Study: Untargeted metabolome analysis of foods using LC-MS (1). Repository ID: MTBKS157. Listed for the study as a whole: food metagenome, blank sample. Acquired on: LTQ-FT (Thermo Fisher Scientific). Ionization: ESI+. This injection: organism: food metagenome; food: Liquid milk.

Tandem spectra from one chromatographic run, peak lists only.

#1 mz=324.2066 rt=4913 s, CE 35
**tall** 268.148
**short** 212.120

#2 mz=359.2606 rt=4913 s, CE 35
**tall** 341.275
**medium** 251.296, 265.250, 323.188
**short** 149.101, 247.112, 249.018, 273.168, 313.013, 314.971

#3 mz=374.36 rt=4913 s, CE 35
**tall** 164.831, 196.957, 215.108, 239.237, 276.126, 312.260, 325.255, 342.986
**medium** 327.779

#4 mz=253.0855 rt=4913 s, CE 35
**tall** 151.042, 235.094
**medium** 109.040, 132.091, 132.978, 140.987, 152.128, 154.869, 157.117, 207.163, 211.166, 216.165, 217.206, 238.041, 241.111, 251.076
**short** 81.018, 128.046

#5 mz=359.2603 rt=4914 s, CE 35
**tall** 251.224, 340.840
**medium** 148.888, 265.320, 296.307, 303.008, 315.167
**short** 133.107, 160.941, 191.094, 269.108

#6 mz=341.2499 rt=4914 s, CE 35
**tall** 325.366
**medium** 293.970, 307.361
**short** 137.081, 185.111, 191.164, 192.238, 213.068, 214.987, 247.163, 249.303, 273.142, 297.257, 313.159, 326.330, 334.272

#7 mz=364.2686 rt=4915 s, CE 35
**tall** 305.197, 347.138
**medium** 119.102, 138.985, 146.984, 171.055, 203.161, 219.188, 225.149, 237.246, 265.166, 303.740, 310.383, 318.199, 319.823, 343.752, 346.236
**short** 314.957

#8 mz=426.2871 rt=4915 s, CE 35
**tall** 408.251
**medium** 133.057, 139.014, 260.317, 285.243, 294.076, 307.261, 319.987, 356.088, 357.357, 372.366, 379.811, 381.961, 391.087, 409.083, 411.084
**short** 342.193, 378.115

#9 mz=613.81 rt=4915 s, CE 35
**tall** 235.256, 304.812, 456.339, 553.427
**medium** 267.237, 356.053, 369.253, 420.172, 437.447, 464.490, 513.480, 595.241

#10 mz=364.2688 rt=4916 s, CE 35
**tall** 149.071, 202.981, 305.067, 308.377, 319.019, 320.160, 346.109, 347.335
**medium** 104.861, 118.932, 142.089, 153.095, 165.088, 276.834, 279.334, 313.356, 315.098, 329.329

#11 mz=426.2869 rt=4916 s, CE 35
**tall** 389.806, 407.899
**medium** 213.044, 242.027, 261.967, 332.008, 366.454, 385.719, 390.729, 392.253, 411.193, 424.378
**short** 158.955, 211.046, 340.007, 355.403, 364.273, 380.206

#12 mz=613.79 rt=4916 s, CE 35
**tall** 433.305, 470.441, 568.447, 595.201, 596.579
**medium** 294.880, 356.389, 366.250, 428.158, 429.899, 449.350, 457.049, 496.455, 571.931, 576.845, 581.463, 597.652

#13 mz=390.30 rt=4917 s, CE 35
**tall** 341.259
**medium** 355.277, 359.300, 371.664
**short** 201.049, 257.307, 288.251, 337.246, 344.270, 358.280, 373.008

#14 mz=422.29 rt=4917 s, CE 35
**tall** 229.248, 261.173, 265.142, 273.328, 281.323, 294.909, 304.743, 337.321, 355.339, 373.170, 375.864, 404.080, 405.306
**medium** 164.840, 181.059, 357.109, 381.052, 390.805

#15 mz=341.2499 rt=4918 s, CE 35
**tall** 323.275
**short** 107.138, 109.086, 120.931, 135.053, 146.927, 149.048, 160.930, 163.000, 175.227, 183.040, 199.065, 209.027, 217.091, 231.124, 245.067, 295.236, 299.211

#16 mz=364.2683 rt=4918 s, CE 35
**tall** 119.100, 183.074, 191.157, 202.978, 242.013, 305.318, 325.218, 345.985, 347.084
**medium** 135.009, 164.827, 189.096, 235.254, 237.236, 307.074, 315.135, 323.202, 332.724

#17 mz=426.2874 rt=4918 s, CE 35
**tall** 408.037, 411.387
**medium** 216.887, 302.054, 320.849, 377.064, 390.285, 398.232

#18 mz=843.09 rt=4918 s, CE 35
**tall** 388.078, 482.134, 483.407, 541.131, 812.361

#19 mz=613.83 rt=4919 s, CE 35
**tall** 271.052, 572.344, 596.421, 605.140
**medium** 433.066, 569.830

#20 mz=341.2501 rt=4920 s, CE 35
**tall** 323.329
**medium** 247.288
**short** 109.137, 121.048, 124.950, 135.083, 149.140, 157.030, 161.113, 173.004, 183.007, 202.863, 211.017, 217.273, 271.188, 281.283, 305.340, 332.275

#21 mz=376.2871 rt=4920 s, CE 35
**tall** 341.315, 357.402, 358.895
**medium** 137.095, 164.825, 216.093, 221.931, 225.129, 238.863, 320.900, 348.709
**short** 139.013, 218.195, 226.147, 241.111, 331.393, 335.206, 358.112

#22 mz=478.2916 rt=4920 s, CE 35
**tall** 337.345, 460.372
**medium** 265.248, 307.224, 319.346, 418.492
**short** 249.991

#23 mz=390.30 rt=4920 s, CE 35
**tall** 341.293
**medium** 359.298
**short** 275.002, 355.189, 373.283

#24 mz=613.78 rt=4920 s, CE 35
**tall** 331.197, 349.639
**medium** 596.503

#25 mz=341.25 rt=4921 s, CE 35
**tall** 323.350
**medium** 247.222
**short** 150.939, 160.920, 171.052, 175.020, 183.016, 252.842, 270.923, 281.275, 285.292, 287.242, 297.346, 299.355, 305.327

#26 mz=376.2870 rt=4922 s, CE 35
**tall** 341.322, 358.872
**medium** 193.154, 234.008, 326.756
**short** 117.128, 121.942, 178.971, 183.099, 207.118, 256.919, 282.197, 283.299, 309.241, 314.258, 335.098, 345.270, 346.318

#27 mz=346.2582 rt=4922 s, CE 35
**tall** 275.309, 310.200, 328.286, 329.116
**medium** 127.078, 167.138, 169.079, 172.910, 174.980, 197.251, 217.000, 232.285, 241.045, 247.075, 251.233, 293.260, 310.946, 315.135

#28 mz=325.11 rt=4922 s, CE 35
**tall** 268.132, 269.271
**medium** 271.288, 288.834, 306.986
**short** 94.938, 153.036, 155.109, 163.128, 200.049, 212.158, 213.145, 235.271, 279.062, 283.120

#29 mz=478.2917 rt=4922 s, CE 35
**tall** 337.353, 460.293
**medium** 263.188, 306.366, 415.044
**short** 252.182, 301.165, 304.167, 316.843, 326.393, 335.321, 417.087, 428.418, 443.342, 464.825

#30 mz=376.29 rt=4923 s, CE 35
**tall** 327.331, 341.185, 359.204
**medium** 226.079, 227.191, 291.277, 339.338, 345.011, 356.424, 358.373
**short** 175.144, 180.996, 187.072, 220.156, 249.106, 309.150, 328.108, 328.922

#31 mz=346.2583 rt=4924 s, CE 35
**tall** 293.195, 328.054, 328.891
**medium** 126.994, 154.881, 178.995, 187.099, 188.894, 191.189, 227.202, 228.267, 253.142, 257.079, 275.216, 276.007, 286.180, 296.933, 338.068

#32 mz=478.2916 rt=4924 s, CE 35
**tall** 337.300, 460.243
**short** 197.072, 213.242, 245.076, 280.349, 337.937, 349.376, 370.871, 417.021, 421.944, 433.330, 436.004, 440.075, 442.303

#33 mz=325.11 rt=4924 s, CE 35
**tall** 268.032, 269.276
**medium** 199.098, 270.903, 288.817, 307.218
**short** 141.093, 145.001, 195.197, 225.241, 234.988, 305.957

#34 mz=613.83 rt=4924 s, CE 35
**tall** 441.220, 507.886, 551.355, 577.445, 586.622, 596.290
**medium** 357.013, 553.365

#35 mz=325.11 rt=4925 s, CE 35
**tall** 268.136, 269.144
**medium** 264.861, 271.070, 288.884, 307.188
**short** 126.968, 128.884, 156.975, 183.897, 201.098, 207.009, 213.084, 223.282, 249.102, 258.774, 284.180, 316.209

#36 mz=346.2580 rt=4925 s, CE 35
**tall** 169.144, 177.113, 226.894, 251.085, 311.050, 328.152, 329.145
**medium** 179.188, 182.887, 194.108, 195.020, 211.030, 224.933, 296.754, 314.952

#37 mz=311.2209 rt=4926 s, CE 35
**tall** 293.130
**medium** 268.979, 275.011
**short** 96.929, 118.881, 131.036, 139.103, 143.001, 163.057, 181.164, 183.207, 195.058, 210.985, 221.150, 251.062, 261.109, 265.023, 267.062

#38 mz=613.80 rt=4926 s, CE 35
**tall** 351.158, 464.479, 594.991, 596.370
**medium** 325.320, 353.046, 369.384, 452.787, 457.513, 471.338, 497.292, 521.234, 554.282, 568.127, 577.400, 579.372, 585.606, 604.851

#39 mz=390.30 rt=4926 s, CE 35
**tall** 341.255
**medium** 359.011
**short** 329.794, 337.380, 355.433, 373.229

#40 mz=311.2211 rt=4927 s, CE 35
**tall** 293.238
**medium** 188.205, 275.149
**short** 112.967, 118.973, 139.138, 171.164, 204.925, 211.250, 253.172, 256.990, 265.185, 266.250, 280.968

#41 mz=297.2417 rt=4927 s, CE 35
**tall** 279.277
**medium** 197.063, 239.183
**short** 97.012, 123.161, 152.975, 154.988, 183.038, 199.045, 211.053, 220.863, 223.183, 225.056, 227.279, 233.213, 251.316, 261.309, 280.935

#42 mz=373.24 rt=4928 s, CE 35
**tall** 265.305, 279.280, 281.345, 299.240, 355.308, 363.876, 365.295
**medium** 158.983, 181.138, 214.970, 229.069, 241.125, 287.267, 290.769, 309.312, 317.380, 337.101, 338.202

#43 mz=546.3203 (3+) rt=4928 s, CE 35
**tall** 399.377, 417.140
**medium** 283.391, 308.397, 313.704, 342.179, 471.112, 529.357
**short** 178.830, 250.214, 314.508, 328.906, 486.599, 487.663, 496.974, 504.228, 528.695, 1491.584

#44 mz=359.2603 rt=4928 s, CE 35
**tall** 329.014, 342.292
**medium** 151.148, 158.947, 165.016, 197.158, 215.015, 252.156, 255.040, 271.157, 289.262, 310.037, 310.689, 311.315, 332.292, 343.030, 352.096
**short** 293.340

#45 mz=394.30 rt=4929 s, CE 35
**tall** 341.396, 376.323, 377.315
**medium** 134.942, 167.022, 199.184, 216.175, 232.183, 266.219, 271.074, 334.373, 347.288, 349.162, 353.060, 359.166, 363.415, 364.114, 372.800

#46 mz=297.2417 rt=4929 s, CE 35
**tall** 279.183
**medium** 239.209
**short** 120.923, 122.944, 162.190, 168.881, 195.132, 197.155, 211.139, 219.172, 221.215, 223.107, 225.085, 227.123, 243.261, 255.188, 261.117, 280.060

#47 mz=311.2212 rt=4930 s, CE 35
**tall** 293.169
**medium** 169.167, 235.205, 267.231, 275.260
**short** 139.022, 153.941, 191.148, 194.856, 197.214, 213.180, 217.823, 229.008, 233.179, 239.212, 257.206, 269.940, 293.805

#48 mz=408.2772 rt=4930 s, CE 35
**tall** 341.279, 359.375, 390.270
**medium** 137.855, 174.878, 187.159, 225.742, 243.106, 251.219, 253.254, 265.140, 283.252, 285.330, 304.317, 343.200, 355.215, 373.089, 391.065

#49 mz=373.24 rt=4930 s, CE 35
**tall** 279.265, 355.277
**medium** 114.866, 173.000, 227.820, 265.104, 281.324, 283.124, 324.079, 327.036, 328.061, 337.185, 339.248, 354.406, 356.213, 364.414
**short** 231.897, 331.188

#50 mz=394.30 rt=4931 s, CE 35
**tall** 221.010, 298.355, 341.334, 345.320, 358.758, 363.255, 376.314, 377.267
**medium** 173.004, 176.809, 229.138, 241.172, 243.187, 295.839, 316.924, 327.163, 331.283, 364.234

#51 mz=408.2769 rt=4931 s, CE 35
**tall** 265.251, 323.312, 325.193, 341.353, 391.175
**medium** 147.132, 148.938, 151.038, 152.927, 161.171, 202.892, 211.184, 236.062, 238.949, 304.798, 358.805, 359.414, 385.279

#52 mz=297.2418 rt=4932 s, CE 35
**tall** 279.169
**medium** 197.120, 221.192, 239.153, 261.246
**short** 138.955, 153.173, 154.911, 161.087, 195.023, 211.185, 215.145, 225.166, 237.086, 243.262, 251.300, 279.867, 288.263

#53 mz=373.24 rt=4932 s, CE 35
**tall** 281.207, 337.377, 355.224
**medium** 131.165, 142.986, 146.925, 148.812, 168.989, 203.195, 211.083, 213.271, 239.247, 243.286, 273.343, 324.144, 332.190, 339.241, 356.203

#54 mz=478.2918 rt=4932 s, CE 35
**tall** 338.271, 461.199
**medium** 337.279, 389.369, 460.097, 462.015
**short** 217.136, 281.253, 305.252, 409.368, 418.209, 425.084, 430.256, 435.036, 436.128, 437.826, 445.171, 452.479

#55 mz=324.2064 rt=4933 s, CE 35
**tall** 268.252
**short** 212.086

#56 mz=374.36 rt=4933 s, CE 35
**tall** 326.398, 356.401
**medium** 338.357
**short** 122.051, 198.827, 202.899, 233.774, 235.783, 242.961, 251.037, 265.078, 275.272, 282.089, 298.374, 312.336, 339.225, 342.958, 357.278

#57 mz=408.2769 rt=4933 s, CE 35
**tall** 341.379, 359.388, 390.244
**medium** 159.163, 175.110, 189.152, 197.032, 199.901, 202.924, 282.924, 322.398, 331.945, 350.245, 357.407, 373.043, 377.126, 379.994, 391.278

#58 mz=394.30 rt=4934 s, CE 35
**tall** 376.302, 377.255
**medium** 125.047, 214.904, 235.031, 259.146, 268.810, 271.216, 278.329, 303.922, 338.284, 341.136, 348.258, 349.309, 358.755, 363.347, 375.055
**short** 229.007

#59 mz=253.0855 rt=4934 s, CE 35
**tall** 151.000, 235.177
**medium** 83.046, 106.857, 137.136, 144.992, 163.170, 169.151, 170.075, 177.167, 185.043, 197.108, 216.937, 223.058, 225.178, 238.298
**short** 119.118, 176.191

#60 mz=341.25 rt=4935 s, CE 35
**tall** 325.307
**short** 165.105, 181.104, 294.092, 306.301, 307.313
